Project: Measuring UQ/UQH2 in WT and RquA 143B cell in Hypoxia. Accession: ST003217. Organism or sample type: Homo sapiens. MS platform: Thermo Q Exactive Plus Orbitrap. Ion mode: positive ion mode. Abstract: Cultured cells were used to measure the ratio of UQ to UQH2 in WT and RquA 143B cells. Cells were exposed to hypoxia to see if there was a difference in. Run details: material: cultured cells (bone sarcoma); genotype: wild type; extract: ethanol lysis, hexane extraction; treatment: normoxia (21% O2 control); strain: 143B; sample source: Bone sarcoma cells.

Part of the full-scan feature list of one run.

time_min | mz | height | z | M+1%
0.90 | 766.573 | 2.0e5 | - | -
0.90 | 734.356 | 7.2e4 | - | -
0.91 | 841.560 | 5.6e4 | - | -
0.91 | 729.417 | 1.4e5 | 1 | 26
0.91 | 828.566 | 4.6e4 | - | -
0.91 | 765.585 | 5.5e4 | - | -
0.91 | 713.443 | 1.1e5 | 1 | 32
0.91 | 887.539 | 1.0e5 | - | -
0.91 | 760.958 | 7.5e4 | - | -
0.91 | 711.499 | 6.2e4 | - | -
0.91 | 782.058 | 4.9e4 | - | -
0.91 | 760.131 | 4.5e4 | - | -
0.91 | 678.508 | 1.6e5 | - | -
0.93 | 753.535 | 1.5e5 | - | -
0.93 | 669.422 | 1.4e5 | 1 | 41
0.93 | 630.619 | 1.1e5 | - | -
0.93 | 878.510 | 5.9e4 | - | -
0.93 | 685.387 | 1.6e5 | 1 | 36
0.93 | 722.473 | 1.2e5 | 1 | 51
0.93 | 835.634 | 7.9e4 | - | -
0.93 | 805.561 | 6.8e4 | 2 | 57
0.93 | 854.581 | 4.5e4 | - | -
0.93 | 840.553 | 5.5e4 | - | -
0.93 | 791.554 | 1.2e5 | - | -
0.93 | 877.527 | 5.0e4 | - | -
0.94 | 775.033 | 8.8e4 | - | -
0.94 | 746.326 | 7.7e4 | - | -
0.94 | 804.560 | 5.9e4 | - | -
0.94 | 785.083 | 5.2e4 | - | -
0.94 | 678.510 | 1.2e5 | - | -
0.94 | 765.574 | 5.2e4 | - | -
0.94 | 728.545 | 8.5e4 | - | -
0.94 | 734.356 | 7.3e4 | - | -
0.94 | 888.529 | 4.4e4 | - | -
0.95 | 852.468 | 9.7e4 | - | -
0.95 | 720.327 | 4.6e4 | - | -
0.95 | 760.132 | 4.6e4 | - | -
0.95 | 788.033 | 1.6e5 | - | -
0.95 | 628.539 | 8.5e4 | - | -
0.95 | 690.543 | 9.5e4 | - | -
